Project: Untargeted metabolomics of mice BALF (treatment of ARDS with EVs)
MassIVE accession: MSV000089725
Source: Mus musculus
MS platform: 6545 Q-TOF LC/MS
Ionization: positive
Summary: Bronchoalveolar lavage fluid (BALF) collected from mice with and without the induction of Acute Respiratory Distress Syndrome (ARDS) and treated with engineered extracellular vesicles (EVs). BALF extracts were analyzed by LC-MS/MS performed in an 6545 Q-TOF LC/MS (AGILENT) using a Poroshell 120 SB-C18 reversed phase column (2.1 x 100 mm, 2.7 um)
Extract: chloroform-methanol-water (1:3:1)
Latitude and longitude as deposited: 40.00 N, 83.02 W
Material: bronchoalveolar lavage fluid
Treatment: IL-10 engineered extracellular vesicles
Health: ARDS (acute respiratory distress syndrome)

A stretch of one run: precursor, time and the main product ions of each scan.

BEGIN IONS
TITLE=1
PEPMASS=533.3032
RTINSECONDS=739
89.0603 4
131.0564 2
144.0771 1
190.0959 2
266.1668 2
298.6716 1
336.8555 1
342.1918 1
356.8124 1
424.9043 3
474.7782 1
513.3068 3
518.6227 2
527.2919 1
527.9629 1
533.3018 100
END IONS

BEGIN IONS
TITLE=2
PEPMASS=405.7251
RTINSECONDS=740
67.0148 2
214.1042 3
232.1286 1
265.1380 1
277.8084 2
280.1385 1
316.8496 2
334.8329 1
336.1599 1
336.6572 1
367.8936 3
369.3311 1
387.8685 1
401.7450 3
403.7112 2
405.7239 100
END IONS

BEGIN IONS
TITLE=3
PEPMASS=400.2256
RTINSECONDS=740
89.0569 2
155.1022 2
177.1148 4
190.0960 2
199.1242 2
219.1138 2
221.1379 4
243.1553 5
266.1657 1
276.7762 1
281.2644 1
287.1794 1
309.6953 3
354.9200 2
365.8652 3
396.2222 2
400.2253 100
END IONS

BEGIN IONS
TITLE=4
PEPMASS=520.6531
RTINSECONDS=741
73.0635 1
89.0598 2
133.0864 3
146.0927 2
177.1122 4
221.1388 3
243.1515 1
254.1417 1
265.1662 6
265.9473 1
287.1776 1
307.1877 1
309.1963 2
331.2047 1
338.8546 1
353.2286 1
397.7494 1
419.2562 1
459.2794 1
464.2800 1
520.6526 100
END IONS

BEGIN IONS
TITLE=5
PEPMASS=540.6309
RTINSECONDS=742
124.0785 1
133.0867 1
295.6872 1
309.1633 2
329.8813 1
339.8962 1
356.1287 1
441.2777 2
445.3861 1
506.0765 1
506.8339 1
520.6298 3
520.9612 2
520.9904 2
521.3121 2
526.3272 1
534.3087 2
535.3073 2
535.6566 1
540.6293 100
END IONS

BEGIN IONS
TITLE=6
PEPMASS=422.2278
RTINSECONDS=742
210.1162 1
234.1281 1
376.8132 1
408.3409 1
411.4688 2
416.9599 1
418.2394 5
418.4817 3
418.7292 1
420.2370 1
422.2256 100
END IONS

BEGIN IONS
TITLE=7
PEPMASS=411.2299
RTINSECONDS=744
118.1103 1
177.1101 1
221.1446 4
233.7864 4
243.1467 3
265.1634 3
277.8160 2
321.8352 3
323.8645 3
331.2033 1
340.6916 1
353.2289 3
358.7147 3
372.9623 1
407.2011 2
407.4966 2
411.2297 100
END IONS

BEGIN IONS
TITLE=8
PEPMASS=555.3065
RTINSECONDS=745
133.0840 1
221.1369 1
222.1448 2
265.1652 1
498.0296 1
535.3240 1
535.6586 3
543.4852 1
543.6401 1
549.9753 3
550.0061 2
550.6393 1
555.3062 100
END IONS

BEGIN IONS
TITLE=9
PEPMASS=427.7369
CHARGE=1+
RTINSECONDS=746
64.0058 14
67.0146 23
78.0308 11
89.0603 100
116.0443 14
131.0611 51
133.0858 41
149.0202 15
166.0890 18
175.0556 22
175.0884 26
189.0984 15
196.0881 36
210.1476 15
217.0916 13
232.1247 24
233.0651 11
292.1329 12
349.1726 16
415.7067 14
427.7348 28
END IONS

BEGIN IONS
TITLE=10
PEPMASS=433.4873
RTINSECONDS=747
188.0981 1
220.0756 1
243.1190 2
307.1387 1
405.4414 2
418.2479 1
418.4989 2
422.2078 2
422.7234 1
427.1355 1
428.9859 2
429.4920 2
429.7283 1
433.4851 100
END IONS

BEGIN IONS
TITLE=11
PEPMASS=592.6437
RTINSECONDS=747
521.6887 1
564.0165 1
570.9784 6
572.6855 2
573.0024 2
577.3058 18
577.3911 1
577.5363 1
577.6424 12
577.9771 4
578.0229 1
578.3024 2
578.9479 1
580.3721 1
592.6442 100
END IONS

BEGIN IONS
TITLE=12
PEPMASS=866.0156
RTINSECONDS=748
133.0861 1
179.0952 1
267.1320 1
760.1740 1
787.6541 1
805.6955 1
814.5630 1
836.9886 1
846.7634 1
862.3225 1
864.3615 1
866.0168 100
END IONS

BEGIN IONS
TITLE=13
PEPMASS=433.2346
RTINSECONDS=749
133.0859 1
144.0793 3
175.0906 3
395.4387 1
402.7439 1
411.7575 1
414.9280 1
416.9760 3
418.4962 2
422.2151 1
423.7659 3
427.7231 1
427.9892 3
428.4973 1
428.7357 1
429.2338 2
429.4839 2
433.2401 100
END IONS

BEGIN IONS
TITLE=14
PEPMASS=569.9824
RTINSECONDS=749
177.1144 1
442.5319 1
513.3533 2
540.9885 1
541.3301 2
549.9977 2
550.3167 2
550.6500 1
558.9880 1
564.6704 1
565.0025 2
569.9819 100
END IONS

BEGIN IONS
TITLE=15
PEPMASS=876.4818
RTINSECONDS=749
594.8862 2
810.7040 1
844.4803 1
876.4832 100
END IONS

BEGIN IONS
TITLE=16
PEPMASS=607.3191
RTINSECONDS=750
577.3179 1
586.6636 1
591.1540 1
591.9850 16
592.3152 9
592.3594 2
592.6027 1
592.6501 8
592.7166 1
592.9758 2
593.1699 1
593.9858 2
595.1076 1
595.8427 1
597.6500 1
607.3189 100
END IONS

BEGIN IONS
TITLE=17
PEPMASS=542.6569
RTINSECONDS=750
89.0563 1
155.1001 2
177.1147 1
178.1172 1
232.1239 1
254.1407 2
265.1642 1
298.1719 1
301.8528 3
331.1971 1
353.2193 1
397.2503 1
478.9876 1
488.0796 1
512.6129 1
527.9808 1
538.5254 1
540.7785 1
542.6569 100
END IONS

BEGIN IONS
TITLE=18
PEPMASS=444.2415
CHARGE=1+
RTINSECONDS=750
89.0601 17
111.0412 8
113.0603 3
129.0408 6
131.0285 4
133.0851 4
161.0790 5
166.0856 5
174.0705 5
175.0844 5
188.0995 3
189.0422 6
196.0823 3
205.0911 4
227.1059 4
233.0665 4
259.0805 3
277.0997 5
278.1060 3
394.7035 3
433.2321 8
433.4844 3
433.7371 4
433.9933 3
444.2399 100
END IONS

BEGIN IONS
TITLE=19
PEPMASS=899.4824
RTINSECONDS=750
177.1153 1
609.3572 2
729.4106 1
800.3019 2
811.4161 1
868.5468 1
876.4752 5
876.5475 1
876.9662 2
897.5444 2
899.4825 100
END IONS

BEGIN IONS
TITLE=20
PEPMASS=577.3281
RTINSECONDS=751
89.0617 1
177.1119 1
557.3337 2
557.6622 2
558.0053 3
577.3282 100
END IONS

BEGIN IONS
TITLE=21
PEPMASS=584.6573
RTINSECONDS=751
240.1171 1
502.5903 1
564.6772 3
564.9880 1
565.3463 2
579.6738 2
584.6562 100
END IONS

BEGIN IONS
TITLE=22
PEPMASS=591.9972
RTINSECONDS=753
89.0603 2
205.1044 1
221.1369 2
320.1865 1
321.8366 2
409.8937 1
485.2826 1
572.0072 2
572.3404 4
572.6757 1
577.2345 1
577.3273 1
577.6433 1
578.0009 1
579.6561 1
586.6797 2
586.9992 1
587.7256 1
592.0021 100
END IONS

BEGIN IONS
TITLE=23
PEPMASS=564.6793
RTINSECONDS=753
89.0595 3
133.0875 1
155.0980 1
157.0863 1
177.1140 2
199.1308 1
221.1369 3
243.1527 4
265.1673 4
324.2072 1
327.2021 1
331.2034 2
420.2500 1
507.2988 1
551.3436 1
559.0693 1
564.6788 100
END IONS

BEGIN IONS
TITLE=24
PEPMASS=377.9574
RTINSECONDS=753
180.1380 1
313.8868 1
368.7267 2
377.9562 100
END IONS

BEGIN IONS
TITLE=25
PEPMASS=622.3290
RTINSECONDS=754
581.0833 1
600.6614 2
604.3112 1
606.6609 23
606.9921 18
607.2654 2
607.3222 5
613.6472 1
613.8864 1
615.6813 2
619.2905 2
622.3282 100
END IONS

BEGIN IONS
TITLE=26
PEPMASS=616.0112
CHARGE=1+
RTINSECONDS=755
89.0593 1
111.0396 1
133.0833 1
166.0863 1
188.0955 1
195.0611 1
232.1329 1
376.9830 1
440.2040 1
586.6485 1
586.9891 1
595.0031 1
601.3304 2
601.6716 2
601.7043 1
616.0128 100
END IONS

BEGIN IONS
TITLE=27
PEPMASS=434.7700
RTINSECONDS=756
89.0591 2
102.0693 1
124.0822 4
133.0858 10
135.1043 1
155.0987 1
168.1070 1
177.1121 7
199.1240 1
212.1367 1
221.1423 8
230.1440 1
243.1574 4
265.1679 3
279.8437 1
309.2013 3
323.8677 1
331.2111 1
342.2099 2
342.7120 1
353.2193 2
353.8857 2
371.2240 1
375.9829 2
386.2437 2
397.2333 2
412.2518 1
428.2533 1
429.7781 2
434.7686 100
END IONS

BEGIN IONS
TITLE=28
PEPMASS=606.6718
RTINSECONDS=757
133.0907 1
523.1046 1
529.6483 2
549.5615 1
584.9927 1
585.3237 2
586.6746 1
587.0136 4
587.3427 2
587.7160 2
591.9848 4
592.3107 1
598.2429 1
600.3225 1
600.9907 2
604.5204 1
606.6738 100
END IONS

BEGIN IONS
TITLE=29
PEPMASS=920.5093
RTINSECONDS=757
691.3492 1
888.9930 1
896.6046 2
898.5001 1
918.2831 2
918.9628 2
920.5100 100
END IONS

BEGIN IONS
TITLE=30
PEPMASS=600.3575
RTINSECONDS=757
89.0580 4
133.0840 3
177.1097 3
210.1194 3
232.1413 1
235.7968 3
298.1723 2
309.1896 2
314.8601 2
331.1653 1
396.7708 1
480.8744 2
507.5516 2
551.3268 2
556.0101 1
579.6805 3
580.0257 1
581.9880 2
594.0025 4
594.3394 2
594.6745 2
595.3628 2
600.3559 100
END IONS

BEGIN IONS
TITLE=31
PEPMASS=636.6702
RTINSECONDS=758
63.8833 1
103.0672 1
501.3384 1
612.4692 1
614.9988 2
616.0356 2
616.5814 2
616.6827 2
617.3312 1
620.5702 2
621.0006 1
621.3350 13
621.6687 15
621.7268 4
622.0036 3
622.0443 1
622.3433 2
624.0551 1
629.6120 2
630.3566 1
630.7838 1
632.2567 2
633.2367 2
636.6684 100
END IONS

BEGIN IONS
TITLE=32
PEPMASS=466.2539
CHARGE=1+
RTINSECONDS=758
58.0412 3
67.0156 3
80.0559 4
89.0597 14
102.0676 3
111.0407 3
131.0710 3
133.0853 6
144.0726 3
166.0861 5
174.0733 2
188.1004 6
195.0609 3
211.7610 4
232.1279 3
267.1720 3
306.1541 3
314.1483 3
433.2488 3
444.2444 4
455.2418 5
455.4897 4
466.2524 100
END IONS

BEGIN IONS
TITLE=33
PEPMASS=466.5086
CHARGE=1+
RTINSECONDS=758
67.0146 7
80.0560 8
89.0594 36
90.0636 6
111.0416 11
133.0842 13
141.0478 4
147.0663 5
166.0917 7
175.0579 3
177.1111 5
278.1009 4
284.1421 4
411.4934 4
433.2296 6
444.2328 6
447.9173 4
455.2422 5
455.4897 12
455.7530 3
466.5020 100
END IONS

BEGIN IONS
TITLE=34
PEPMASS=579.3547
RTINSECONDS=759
73.0613 1
89.0574 1
117.0887 1
133.0826 1
199.1234 4
221.1370 1
243.1497 4
265.1643 1
287.1747 1
308.6858 1
309.1649 2
309.6952 1
331.7046 3
397.7494 1
419.2548 1
427.2668 1
439.2491 1
441.2682 3
441.7809 2
579.3541 100
END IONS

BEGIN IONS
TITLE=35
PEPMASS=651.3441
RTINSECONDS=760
119.0857 1
518.2219 1
572.0921 1
574.0739 2
586.2919 1
621.6619 1
629.6953 3
630.0117 1
630.3494 1
635.4849 1
636.0113 21
636.3455 4
636.5363 1
636.6735 3
636.9400 1
637.3273 1
644.3239 1
647.0941 1
651.3449 100
END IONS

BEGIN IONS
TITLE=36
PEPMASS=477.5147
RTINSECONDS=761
67.0137 1
166.0826 1
309.1908 1
391.3741 1
408.4884 1
462.2706 2
466.2560 1
466.7769 1
467.7475 1
470.4847 1
472.0021 1
472.2590 2
472.5015 1
472.7646 2
472.7920 1
473.2678 7
474.0310 2
475.0866 1
477.5139 100
END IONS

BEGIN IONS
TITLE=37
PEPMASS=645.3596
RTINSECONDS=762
364.6808 1
587.3089 1
629.6720 1
630.6892 2
634.1424 1
636.9575 1
638.4122 1
638.8928 1
642.2478 1
642.4822 1
643.5463 1
643.7227 1
643.8068 1
645.3636 100
END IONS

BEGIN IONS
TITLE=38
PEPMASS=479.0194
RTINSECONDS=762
89.0583 1
133.0847 1
199.1223 1
234.1028 1
265.1433 1
274.2959 1
287.1369 1
386.2188 1
405.7129 1
447.3276 1
467.0005 2
473.2507 1
473.7458 2
476.9676 1
479.0235 100
END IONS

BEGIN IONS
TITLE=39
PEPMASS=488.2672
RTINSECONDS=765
166.0928 1
265.1665 2
274.1166 1
276.1538 1
322.8617 1
354.7894 1
368.2079 1
383.4186 1
418.4844 1
466.8787 1
468.6824 1
471.7687 1
473.2760 1
473.5317 3
473.7817 1
477.5114 1
477.7621 3
479.0059 1
479.9846 1
483.2724 2
484.2706 2
484.5284 2
488.2686 100
END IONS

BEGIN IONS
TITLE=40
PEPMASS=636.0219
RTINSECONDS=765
89.0579 4
199.1217 2
342.1982 2
366.2213 2
465.8586 1
498.3055 1
590.8382 1
600.2193 3
606.6731 1
616.0402 4
616.3813 1
616.7022 2
621.3201 3
628.7657 3
628.9540 3
631.7353 2
632.0753 3
632.1334 1
632.3589 4
633.9690 2
636.0217 100
END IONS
